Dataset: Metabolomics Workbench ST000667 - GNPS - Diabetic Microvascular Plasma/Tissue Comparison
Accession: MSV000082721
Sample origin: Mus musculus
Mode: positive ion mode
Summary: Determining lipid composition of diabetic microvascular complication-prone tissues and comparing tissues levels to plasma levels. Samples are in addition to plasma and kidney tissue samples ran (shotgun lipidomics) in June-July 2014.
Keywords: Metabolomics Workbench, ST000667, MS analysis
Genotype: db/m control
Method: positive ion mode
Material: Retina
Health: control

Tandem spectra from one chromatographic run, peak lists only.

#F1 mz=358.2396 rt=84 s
{115.038, 5} {119.082, 5} {193.122, 5} {196.914, 12} {221.109, 5} {238.014, 12} {249.188, 4} {253.142, 14} {256.961, 21} {277.175, 6} {281.210, 27} {300.281, 5} {309.202, 50} {341.091, 100}

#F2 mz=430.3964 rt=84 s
{59.063, 100} {109.098, 7} {309.900, 6} {353.136, 26} {413.301, 31} {430.393, 65}

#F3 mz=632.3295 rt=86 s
{377.051, 4} {455.101, 18} {495.128, 20} {573.177, 100} {615.224, 22} {632.323, 11}

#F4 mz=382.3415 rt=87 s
{59.062, 73} {145.116, 17} {149.024, 100} {161.065, 9} {201.986, 10} {221.080, 41} {261.972, 34} {347.217, 39} {347.248, 39} {365.233, 40}

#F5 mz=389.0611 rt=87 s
{116.968, 32} {134.978, 4} {195.036, 100} {371.055, 20} {389.063, 7}

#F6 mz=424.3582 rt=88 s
{59.067, 14} {89.064, 18} {133.084, 29} {149.025, 23} {230.250, 24} {239.149, 100} {282.132, 26} {342.979, 11} {364.186, 39} {365.234, 11} {383.071, 11} {407.329, 57} {407.354, 12} {424.364, 52}

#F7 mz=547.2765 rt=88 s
{59.063, 21} {184.073, 4} {291.234, 4} {292.237, 4} {336.256, 3} {383.139, 7} {403.236, 3} {404.243, 3} {427.012, 3} {445.019, 3} {529.375, 3} {530.205, 3} {530.379, 13} {547.279, 100}

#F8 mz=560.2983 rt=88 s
{59.063, 100} {195.028, 10} {380.169, 20} {397.169, 7} {398.136, 10} {398.171, 24} {458.133, 30} {458.190, 11} {500.160, 35} {502.149, 12} {560.297, 78}

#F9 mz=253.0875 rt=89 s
{59.063, 37} {114.954, 4} {116.969, 75} {134.977, 6} {195.036, 100} {253.090, 13}

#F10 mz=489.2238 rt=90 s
{105.071, 63} {121.069, 3} {195.039, 17} {211.063, 13} {237.087, 37} {369.177, 12} {383.143, 18} {489.222, 100}

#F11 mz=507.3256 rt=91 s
{105.071, 7} {106.074, 3} {119.047, 6} {129.056, 2} {195.035, 10} {249.110, 9} {250.116, 8} {366.265, 6} {369.169, 4} {370.167, 6} {383.142, 4} {490.231, 44} {490.354, 2} {507.323, 100}

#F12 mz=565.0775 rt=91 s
{116.965, 9} {134.979, 6} {195.036, 44} {310.996, 9} {328.994, 10} {329.010, 31} {371.055, 100} {547.261, 14} {565.083, 6}

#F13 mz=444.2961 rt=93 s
{59.062, 14} {151.097, 25} {154.016, 6} {175.911, 6} {267.159, 6} {276.109, 8} {315.188, 8} {347.317, 100} {347.345, 6} {364.333, 17} {364.354, 7} {409.339, 7} {427.288, 9} {444.291, 39}

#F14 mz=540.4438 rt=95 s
{59.067, 2} {89.060, 9} {133.085, 13} {309.192, 2} {327.207, 33} {437.212, 12} {523.423, 9} {540.440, 100}

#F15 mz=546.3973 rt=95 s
{104.108, 8} {133.084, 6} {165.093, 6} {184.074, 18} {247.206, 11} {291.240, 4} {335.264, 3} {359.206, 4} {361.274, 4} {403.226, 11} {403.257, 3} {529.183, 3} {529.376, 61} {546.391, 100}

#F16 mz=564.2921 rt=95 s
{119.084, 37} {151.072, 5} {279.122, 9} {413.198, 4} {547.235, 10} {547.269, 100} {564.288, 64}

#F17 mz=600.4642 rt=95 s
{104.107, 2} {133.084, 4} {177.112, 4} {184.068, 5} {405.344, 5} {406.348, 9} {415.253, 19} {437.205, 9} {459.236, 5} {503.205, 2} {518.318, 18} {540.297, 8} {583.428, 21} {600.469, 100}

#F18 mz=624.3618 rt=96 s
{86.098, 2} {104.106, 2} {124.998, 5} {184.074, 40} {330.976, 2} {624.360, 100}

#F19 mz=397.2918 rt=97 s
{149.023, 22} {150.025, 35} {216.958, 37} {234.961, 29} {239.003, 20} {256.966, 100} {269.936, 21} {274.974, 44} {276.949, 21} {277.022, 21} {295.031, 22} {317.033, 23} {337.006, 23} {380.214, 37}

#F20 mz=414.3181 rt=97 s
{85.103, 8} {121.066, 18} {165.091, 15} {209.118, 9} {247.199, 11} {271.154, 92} {294.006, 9} {397.291, 100} {414.320, 68}

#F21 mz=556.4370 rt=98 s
{89.061, 3} {133.087, 14} {169.193, 2} {177.113, 6} {184.077, 2} {185.075, 2} {283.185, 2} {371.223, 34} {415.282, 20} {497.335, 6} {498.286, 2} {498.344, 21} {539.410, 15} {556.440, 100}

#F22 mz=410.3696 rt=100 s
{59.063, 14} {71.087, 9} {113.136, 4} {149.023, 100} {167.037, 6} {195.032, 7} {196.040, 5} {261.144, 12} {279.164, 15} {351.214, 4} {359.089, 4} {374.301, 17} {393.234, 37}

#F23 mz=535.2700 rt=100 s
{59.063, 14} {104.106, 2} {195.036, 5} {206.978, 5} {256.964, 4} {367.199, 2} {414.952, 4} {473.150, 11} {474.989, 6} {475.212, 1} {476.207, 8} {483.189, 3} {491.187, 2} {535.271, 100}

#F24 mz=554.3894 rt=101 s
{184.075, 18} {355.075, 5} {371.103, 4} {413.301, 12} {478.324, 6} {496.336, 100} {554.386, 7}

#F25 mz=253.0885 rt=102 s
{59.063, 40} {116.968, 71} {134.979, 6} {195.036, 100} {253.088, 9}

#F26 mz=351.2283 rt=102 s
{59.060, 24} {59.066, 8} {128.953, 23} {137.094, 16} {227.185, 21} {232.979, 10} {292.995, 23} {334.280, 50} {334.312, 100}

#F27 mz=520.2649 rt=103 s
{105.071, 17} {119.085, 20} {249.112, 13} {383.180, 10} {503.236, 100} {505.922, 4} {520.257, 12}

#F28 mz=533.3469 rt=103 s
{59.061, 12} {146.976, 25} {195.035, 100} {451.168, 22} {499.027, 23}

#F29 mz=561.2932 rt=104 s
{59.062, 23} {232.982, 1} {250.994, 2} {358.957, 3} {367.187, 14} {367.226, 2} {440.975, 4} {441.088, 3} {499.165, 4} {501.118, 4} {542.947, 3} {561.294, 100}

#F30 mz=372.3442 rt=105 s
{59.064, 5} {69.071, 4} {116.968, 5} {195.033, 4} {277.224, 6} {283.262, 95} {295.226, 10} {355.105, 29} {355.278, 6} {372.347, 100}

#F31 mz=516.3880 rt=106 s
{89.059, 3} {121.061, 2} {133.087, 6} {165.088, 6} {184.079, 4} {261.221, 4} {305.248, 9} {327.279, 4} {327.294, 3} {349.280, 5} {359.202, 15} {457.277, 4} {499.360, 41} {516.383, 100}

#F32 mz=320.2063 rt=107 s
{98.976, 8} {121.014, 33} {137.008, 12} {158.999, 4} {203.091, 26} {219.085, 8} {221.102, 5} {285.168, 100} {303.182, 41} {320.209, 4}

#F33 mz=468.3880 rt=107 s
{89.061, 12} {133.084, 20} {177.114, 5} {213.220, 5} {221.142, 4} {239.148, 4} {257.251, 6} {283.175, 40} {451.360, 96} {468.383, 100}

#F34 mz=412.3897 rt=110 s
{59.063, 95} {217.018, 20} {218.022, 28} {232.983, 4} {293.005, 18} {336.320, 11} {354.202, 7} {412.388, 100}

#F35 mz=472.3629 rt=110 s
{85.103, 8} {116.971, 22} {195.034, 100} {195.062, 4} {315.182, 44} {326.033, 10} {455.323, 12} {455.339, 63} {470.855, 25} {472.362, 15}

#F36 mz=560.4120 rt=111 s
{146.982, 16} {305.243, 18} {305.262, 9} {366.172, 33} {403.232, 13} {440.180, 29} {441.987, 11} {463.408, 25} {501.184, 27} {501.252, 74} {502.193, 9} {543.363, 24} {543.396, 23} {560.414, 100}

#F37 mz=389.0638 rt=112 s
{116.968, 27} {134.979, 6} {195.036, 100} {371.054, 22} {389.065, 8}

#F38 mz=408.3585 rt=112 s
{59.063, 68} {113.133, 6} {149.019, 14} {149.029, 51} {155.017, 21} {195.122, 72} {214.254, 33} {225.048, 17} {251.061, 27} {256.279, 36} {348.183, 52} {391.289, 22} {391.345, 100}

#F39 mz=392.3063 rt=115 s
{98.977, 6} {126.024, 1} {149.022, 8} {150.022, 2} {271.936, 20} {271.960, 1} {276.191, 24} {289.950, 13} {331.949, 2} {374.246, 1} {374.304, 13} {375.317, 4} {392.310, 100}

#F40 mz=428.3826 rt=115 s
{59.063, 54} {135.117, 3} {165.093, 3} {271.153, 9} {307.975, 14} {309.283, 22} {327.089, 4} {340.248, 3} {368.205, 7} {411.323, 2} {428.381, 100}

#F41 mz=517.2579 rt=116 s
{116.967, 12} {119.084, 32} {119.092, 8} {374.932, 44} {457.281, 61} {458.289, 84} {517.255, 100}

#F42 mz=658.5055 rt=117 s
{89.060, 3} {133.085, 7} {177.108, 5} {221.134, 2} {265.161, 2} {451.213, 12} {459.276, 22} {516.372, 2} {554.312, 12} {598.292, 4} {598.354, 2} {641.286, 1} {641.475, 6} {658.507, 100}

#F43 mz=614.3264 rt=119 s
{104.108, 5} {415.251, 12} {420.364, 6} {451.216, 23} {473.261, 44} {532.332, 100} {554.314, 17} {614.331, 74}

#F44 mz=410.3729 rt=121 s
{59.063, 53} {149.023, 23} {167.033, 3} {261.146, 2} {374.302, 3} {375.251, 3} {393.230, 7} {410.372, 100}

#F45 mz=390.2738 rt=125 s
{59.064, 8} {116.969, 43} {117.971, 14} {134.978, 5} {152.990, 4} {195.036, 93} {196.039, 100} {329.960, 9} {332.279, 5} {372.055, 45} {373.318, 4} {390.275, 99}

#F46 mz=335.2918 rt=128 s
{59.060, 40} {59.066, 8} {67.056, 35} {69.074, 9} {83.086, 5} {95.087, 26} {116.966, 23} {137.130, 19} {171.025, 28} {195.035, 72} {228.957, 32} {256.966, 100} {274.969, 26} {317.292, 47}

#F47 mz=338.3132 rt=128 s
{59.063, 100} {107.050, 5} {149.057, 11} {167.067, 5} {265.179, 7} {338.311, 29}

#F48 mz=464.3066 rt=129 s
{224.063, 3} {281.052, 2} {292.298, 28} {310.308, 11} {343.028, 3} {372.106, 4} {378.018, 3} {378.221, 3} {383.990, 3} {390.278, 5} {404.170, 3} {429.104, 6} {446.300, 12} {464.313, 100}

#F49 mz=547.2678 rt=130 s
{59.063, 23} {116.964, 5} {195.035, 22} {196.039, 8} {338.890, 3} {371.306, 4} {427.010, 20} {445.019, 8} {487.042, 7} {547.266, 100}

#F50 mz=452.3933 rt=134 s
{133.084, 13} {197.126, 13} {239.149, 57} {310.169, 100} {328.184, 49} {351.206, 40} {353.321, 33} {371.339, 35} {392.169, 51} {399.324, 31} {410.184, 30} {423.268, 19} {435.357, 59} {452.391, 46}

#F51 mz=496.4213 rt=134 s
{89.061, 8} {133.086, 10} {184.076, 11} {217.020, 41} {238.998, 35} {240.004, 10} {283.176, 42} {394.187, 14} {436.194, 9} {436.226, 19} {454.238, 5} {479.289, 7} {479.391, 14} {496.415, 100}

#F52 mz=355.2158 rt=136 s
{295.193, 100} {313.204, 47} {331.218, 6} {355.215, 10}

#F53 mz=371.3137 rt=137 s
{59.063, 84} {116.967, 51} {170.998, 27} {186.004, 25} {195.035, 98} {195.048, 22} {232.978, 19} {310.992, 19} {313.167, 100} {329.173, 19} {330.193, 19} {334.773, 19} {336.336, 38} {371.313, 57}

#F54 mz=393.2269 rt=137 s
{57.071, 5} {136.933, 21} {149.022, 17} {149.035, 13} {209.131, 4} {213.043, 4} {217.021, 43} {235.031, 5} {292.196, 10} {306.929, 11} {311.173, 8} {328.193, 11} {329.180, 11} {376.254, 100}

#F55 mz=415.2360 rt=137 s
{295.193, 100} {313.203, 49} {331.212, 5} {355.214, 22} {373.222, 7}

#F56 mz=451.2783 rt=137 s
{59.062, 16} {253.091, 4} {295.193, 9} {313.199, 24} {434.147, 11} {451.276, 100}

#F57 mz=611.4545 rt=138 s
{294.256, 6} {295.193, 100} {313.204, 54} {331.219, 5} {355.211, 10} {551.432, 86} {569.441, 12} {611.452, 16}

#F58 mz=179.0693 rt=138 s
{59.061, 31} {62.932, 6} {77.045, 7} {79.056, 21} {90.046, 11} {90.052, 8} {105.034, 8} {118.048, 13} {120.980, 4} {133.067, 46} {161.057, 100} {179.065, 61}

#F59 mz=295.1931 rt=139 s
{56.968, 2} {71.952, 1} {116.969, 7} {134.977, 1} {195.036, 11} {197.090, 1} {201.051, 1} {237.083, 14} {249.192, 1} {295.194, 100}

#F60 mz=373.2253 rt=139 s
{59.062, 8} {295.192, 100} {313.205, 61} {315.157, 14} {355.206, 7} {355.227, 9} {356.235, 9} {373.224, 40}

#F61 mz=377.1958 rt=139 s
{98.976, 4} {116.968, 5} {123.122, 9} {195.034, 5} {256.967, 45} {274.975, 15} {295.191, 15} {299.183, 5} {313.206, 7} {317.019, 5} {317.186, 38} {335.178, 5} {377.196, 100}

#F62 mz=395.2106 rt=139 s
{98.940, 8} {112.992, 5} {140.989, 17} {156.980, 6} {158.993, 5} {170.995, 10} {173.011, 7} {201.044, 100} {219.054, 20} {271.137, 13} {313.166, 44} {331.173, 12} {354.191, 28} {372.201, 14}

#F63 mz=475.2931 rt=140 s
{295.194, 100} {313.204, 50} {331.221, 4} {355.215, 45} {373.225, 16} {415.238, 9}

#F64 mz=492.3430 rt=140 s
{86.096, 1} {163.018, 2} {181.024, 1} {251.047, 7} {307.110, 13} {363.170, 21} {419.233, 12} {433.274, 7} {475.152, 1} {475.293, 28} {475.351, 1} {490.784, 1} {492.343, 100}

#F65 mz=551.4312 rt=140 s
{184.070, 10} {295.193, 100} {313.205, 46} {331.213, 16} {357.263, 8} {450.190, 6} {490.204, 6} {491.223, 12} {551.432, 75}

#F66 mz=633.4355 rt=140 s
{377.195, 20} {395.210, 5} {453.178, 15} {471.185, 8} {573.412, 100} {591.417, 31}

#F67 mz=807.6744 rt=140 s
{295.188, 9} {295.200, 27} {313.204, 45} {489.222, 12} {551.431, 100} {569.441, 34} {574.414, 9} {649.388, 16} {687.359, 19} {747.362, 54} {747.387, 57} {747.462, 20} {769.661, 10}

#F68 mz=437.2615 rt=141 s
{59.064, 10} {256.966, 12} {274.976, 7} {295.194, 8} {313.206, 8} {316.984, 5} {355.218, 4} {377.198, 100} {395.205, 40} {437.265, 15}

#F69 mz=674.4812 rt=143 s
{213.114, 10} {383.206, 20} {401.217, 43} {417.215, 9} {469.360, 13} {483.354, 7} {483.376, 12} {549.006, 10} {558.368, 8} {639.434, 22} {639.461, 14} {657.465, 16} {657.494, 5} {674.474, 100}

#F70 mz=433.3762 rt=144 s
{123.119, 16} {195.037, 12} {238.994, 6} {294.243, 3} {332.297, 5} {360.289, 37} {433.377, 100}

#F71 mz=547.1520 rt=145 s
{104.109, 19} {195.036, 4} {310.992, 17} {351.027, 47} {427.008, 39} {427.041, 20} {429.071, 7} {441.148, 27} {469.112, 44} {487.033, 42} {487.275, 100} {487.296, 17} {488.277, 87} {547.146, 66}

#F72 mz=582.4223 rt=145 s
{184.074, 13} {506.369, 4} {524.367, 100} {582.427, 15}

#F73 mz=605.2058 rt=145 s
{59.064, 14} {217.016, 40} {411.034, 5} {411.051, 33} {501.233, 2} {546.374, 3} {605.209, 100}

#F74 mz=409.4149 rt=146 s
{59.063, 2} {116.969, 6} {121.102, 3} {140.149, 3} {195.124, 3} {196.123, 6} {270.279, 10} {319.300, 8} {336.323, 20} {336.348, 4} {373.316, 7} {392.308, 11} {392.331, 18} {409.413, 100}

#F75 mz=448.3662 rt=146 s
{59.063, 63} {116.970, 3} {117.975, 3} {195.033, 20} {196.040, 10} {253.087, 6} {254.091, 8} {372.063, 5} {390.065, 4} {430.898, 3} {448.365, 100}

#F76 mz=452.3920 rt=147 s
{59.063, 13} {89.059, 12} {133.086, 47} {149.021, 22} {239.147, 100} {240.095, 13} {271.937, 11} {293.174, 14} {310.172, 15} {391.983, 12} {399.334, 17} {409.978, 13} {435.366, 88} {452.390, 84}

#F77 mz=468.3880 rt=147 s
{89.060, 15} {133.087, 28} {177.110, 18} {239.141, 10} {283.176, 100} {295.210, 5} {347.992, 9} {451.235, 33} {451.351, 8} {451.370, 60} {468.393, 68}

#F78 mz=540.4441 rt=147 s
{89.061, 5} {133.085, 13} {177.109, 4} {221.135, 2} {283.177, 4} {327.201, 40} {480.184, 3} {498.225, 2} {523.400, 3} {523.416, 10} {540.444, 100}

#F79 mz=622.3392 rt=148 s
{104.106, 6} {184.075, 15} {341.299, 5} {482.321, 5} {503.251, 2} {506.292, 8} {562.149, 4} {562.178, 18} {562.311, 11} {622.336, 100}

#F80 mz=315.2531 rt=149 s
{59.062, 26} {69.075, 26} {185.117, 43} {187.858, 22} {212.977, 15} {237.227, 65} {241.183, 16} {255.232, 100} {256.262, 25} {256.948, 17} {256.964, 17} {297.195, 27} {297.279, 64} {298.250, 27}

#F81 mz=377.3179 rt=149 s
{123.116, 16} {196.918, 5} {214.952, 13} {256.964, 100} {274.975, 36} {292.989, 5} {316.980, 10} {317.023, 7} {336.185, 10} {340.777, 13} {354.196, 5} {359.303, 8} {377.316, 73}

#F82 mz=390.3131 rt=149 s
{97.103, 9} {109.101, 8} {116.968, 30} {117.972, 8} {195.035, 59} {196.040, 53} {301.290, 23} {319.300, 50} {336.327, 95} {337.307, 15} {354.341, 17} {372.061, 25} {372.301, 17} {390.314, 100}

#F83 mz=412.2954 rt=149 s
{59.063, 11} {217.020, 19} {218.021, 17} {250.997, 4} {292.999, 7} {352.044, 4} {376.318, 100} {412.295, 86}

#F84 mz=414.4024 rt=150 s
{59.064, 14} {207.845, 4} {232.981, 7} {292.999, 5} {294.013, 8} {354.020, 8} {354.230, 16} {376.318, 100} {414.401, 32}

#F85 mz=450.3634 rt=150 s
{59.064, 36} {116.970, 12} {195.036, 100} {450.365, 82}

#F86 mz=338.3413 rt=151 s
{59.059, 12} {69.074, 35} {104.992, 5} {111.117, 16} {149.019, 13} {195.032, 21} {280.098, 100} {303.262, 9} {321.193, 28} {338.344, 14}

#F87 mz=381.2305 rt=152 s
{172.941, 8} {238.997, 7} {260.981, 17} {320.999, 5} {321.208, 100} {328.313, 6} {339.215, 21} {339.236, 17} {357.234, 5} {381.234, 17}

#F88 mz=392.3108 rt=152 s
{109.108, 7} {123.116, 17} {149.024, 18} {150.024, 7} {271.938, 36} {301.289, 8} {319.289, 13} {319.304, 43} {336.326, 97} {338.324, 9} {354.337, 10} {374.285, 12} {374.302, 9} {392.306, 100}

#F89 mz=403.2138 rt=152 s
{116.971, 5} {236.933, 3} {240.919, 4} {254.939, 3} {256.945, 4} {274.945, 4} {282.959, 5} {298.933, 5} {316.993, 11} {342.959, 18} {343.197, 13} {358.984, 3} {386.290, 5} {403.214, 100}

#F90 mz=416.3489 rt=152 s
{59.063, 31} {133.092, 5} {199.069, 17} {296.207, 14} {299.159, 23} {378.325, 5} {381.309, 14} {399.249, 100} {399.320, 8} {416.348, 28}

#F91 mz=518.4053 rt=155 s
{227.130, 34} {307.263, 42} {307.982, 10} {313.267, 13} {421.351, 8} {483.369, 100} {518.399, 60}
